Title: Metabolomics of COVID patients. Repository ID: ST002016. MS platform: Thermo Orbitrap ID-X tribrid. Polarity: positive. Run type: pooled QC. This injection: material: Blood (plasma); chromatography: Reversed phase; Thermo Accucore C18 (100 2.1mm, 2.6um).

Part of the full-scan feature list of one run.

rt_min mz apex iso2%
1.09 205.118 2.6e6 -
1.10 72.081 5.2e6 -
1.10 249.108 3.8e6 -
1.12 315.080 4.3e6 -
1.12 114.066 3.9e6 -
1.13 72.081 1.8e7 -
1.15 144.102 8.1e7 -
1.16 287.197 1.1e7 1
1.17 118.086 3.4e7 1
1.17 72.081 2.0e7 -
1.19 72.081 2.0e7 -
1.21 72.081 1.7e7 -
1.22 98.984 1.1e7 -
1.24 95.016 2.9e6 3
1.25 98.984 1.3e7 -
1.25 72.081 1.2e7 -
1.25 79.021 9.6e6 5
1.26 130.086 1.6e7 -
1.26 79.021 1.5e7 3
1.26 186.113 2.9e6 -
1.28 79.021 3.9e7 6
1.28 98.984 1.1e7 -
1.28 86.097 4.1e6 -
1.28 84.081 3.1e6 -
1.29 104.053 1.8e6 -
1.30 79.021 4.3e7 5
1.30 192.159 1.8e7 -
1.30 102.092 3.7e6 -
1.31 185.031 2.1e6 -
1.32 150.058 2.5e7 4
1.32 133.032 1.1e7 4
1.32 104.053 3.1e6 4
1.32 72.081 2.2e6 -
1.34 160.133 7.6e6 -
1.35 204.123 1.3e8 1
1.35 79.021 3.1e7 -
1.35 280.139 3.7e6 -
1.38 346.009 4.6e6 -
1.41 245.077 5.7e6 -
1.41 209.056 2.1e6 -
1.44 79.021 1.3e7 -
1.45 79.021 1.3e7 -
1.46 142.086 1.8e6 -
1.46 79.021 1.1e7 -
1.47 226.082 1.8e6 -
1.48 123.055 6.5e6 -
1.49 142.086 2.6e6 -
1.50 123.055 6.5e6 -
1.52 130.050 2.1e6 -
1.52 158.118 1.9e6 -
1.53 102.128 2.0e7 -
1.53 205.118 5.0e6 -
1.53 84.960 3.3e6 -
1.57 102.128 6.3e7 -
1.58 235.093 6.1e7 -
1.58 189.087 2.9e6 -
1.59 102.128 6.0e7 -
1.60 130.050 2.7e7 -
1.61 236.096 5.3e6 -
1.62 130.050 2.7e7 1
1.63 102.128 5.1e7 -
1.64 84.045 5.3e6 -
1.64 98.984 2.7e6 -
1.66 102.128 4.5e7 -
1.66 215.016 2.0e6 -
1.66 248.149 2.8e6 -
1.67 229.155 2.3e7 1
1.68 177.087 1.0e7 -
1.68 348.070 6.1e6 2
1.68 132.102 2.9e6 -
1.68 98.984 2.6e6 -
1.69 102.128 3.4e7 -
1.69 130.050 2.2e7 -
1.70 86.097 1.2e7 -
1.71 102.128 3.0e7 -
1.71 185.031 2.1e6 -
1.72 132.102 7.0e7 -
1.74 185.031 4.5e6 -
1.74 142.025 2.0e6 -
1.75 86.097 9.7e7 -
1.77 69.070 4.4e6 -
1.78 169.036 6.4e7 -
1.79 86.097 1.0e8 -
1.79 69.070 4.0e6 -
1.81 137.046 1.3e8 -
1.82 86.097 1.0e8 -
1.82 268.141 4.9e6 -
1.86 132.102 2.2e8 -
1.86 133.105 1.5e7 -
1.87 86.097 1.2e8 -
1.87 87.100 6.7e6 -
1.88 86.097 1.0e8 -
1.90 84.960 1.8e6 -
1.93 132.102 1.5e8 -
1.94 98.984 2.1e6 -
1.96 248.149 3.6e6 -
1.98 86.097 1.6e7 -
1.98 247.049 2.8e6 -
1.99 87.044 4.7e6 -
2.00 98.984 2.6e6 -
2.02 98.984 2.2e6 -
2.03 102.128 8.2e6 -
2.07 136.076 4.6e6 -
2.13 136.076 5.1e7 -
2.13 95.049 2.8e6 -
2.14 182.081 2.3e8 1
2.14 165.055 7.3e7 -
2.14 123.044 1.4e7 -
2.14 147.044 9.9e6 -
2.14 119.049 8.4e6 -
2.14 91.054 3.2e6 -
2.15 132.102 4.0e6 -
2.15 84.960 3.7e6 -
2.17 102.128 8.1e6 -
2.20 147.047 4.0e6 5
2.20 153.041 8.0e6 -
2.20 113.035 1.9e6 -
2.21 189.007 7.1e6 -
2.24 113.035 5.8e6 -
2.25 293.098 1.2e8 -
2.25 202.119 2.7e6 -
2.26 205.118 7.3e6 -
2.28 204.134 2.1e6 -
2.31 218.139 3.0e7 1
2.32 294.155 9.7e6 1
2.32 102.128 6.5e6 -
2.33 86.097 2.0e6 -
2.34 84.960 5.9e6 -
2.42 221.092 2.6e6 -
2.43 84.960 5.4e6 -
2.44 132.102 3.6e6 -
2.44 162.058 3.0e6 -
2.47 276.144 4.9e6 -
2.47 241.155 2.0e6 -
2.50 245.161 2.6e6 -
2.51 222.080 2.1e6 4
2.52 84.960 6.1e6 -
2.55 86.060 3.2e6 -
2.56 249.054 8.1e6 4
2.60 245.070 4.1e6 4
2.62 177.087 1.5e7 -
2.62 84.960 7.6e6 -
2.62 262.165 3.5e6 -
2.66 229.155 2.1e7 1
2.73 84.960 6.2e6 -
2.75 259.050 2.3e6 5
2.76 84.960 7.0e6 -
2.76 154.050 1.8e6 -
2.77 346.009 4.9e6 -
2.80 84.960 6.8e6 -
2.82 173.079 5.4e6 -
2.84 153.066 2.2e7 -
2.87 209.092 2.7e7 -
2.87 192.066 1.0e7 1
2.87 94.065 2.5e6 -
2.88 84.960 7.4e6 -
2.92 212.092 3.8e6 -
2.94 269.088 3.3e6 -
2.95 188.067 1.9e7 1
2.96 137.046 2.0e7 -
2.96 84.960 6.6e6 -
2.96 203.023 2.3e6 -
2.98 120.081 2.2e7 -
2.99 166.086 8.2e7 -
3.02 149.060 4.1e6 -
3.04 247.129 2.3e6 -
3.05 166.086 5.5e8 -
3.05 120.081 3.4e8 -
3.05 167.090 5.5e7 -
3.05 107.049 3.2e6 -
3.06 121.084 3.1e7 -
3.06 131.049 1.0e7 -
3.06 149.060 5.9e6 -
3.07 103.054 2.1e7 -
3.08 84.960 4.6e6 -
3.09 120.081 2.0e8 -
3.09 159.076 3.0e6 -
3.10 103.054 1.0e7 -
3.11 84.960 6.2e6 -
3.11 367.150 2.4e6 -
3.11 183.113 2.6e6 -
3.17 84.960 7.1e6 1
3.18 189.087 4.7e6 -
3.21 152.071 2.6e7 -
3.24 152.071 3.1e7 1
3.24 100.076 2.4e7 -
3.24 328.103 4.8e6 2
3.28 100.076 3.3e7 -
3.28 290.160 4.0e6 -
3.30 100.076 2.9e7 -
3.34 232.154 1.5e7 1
3.34 84.960 7.4e6 -
3.35 328.139 4.9e6 1
3.37 100.076 4.3e7 -
3.37 84.960 7.6e6 -
3.39 122.058 2.5e6 -
3.40 100.076 9.5e7 -
3.43 100.076 2.1e8 -
3.43 122.058 4.6e6 -
3.47 100.076 2.1e8 -
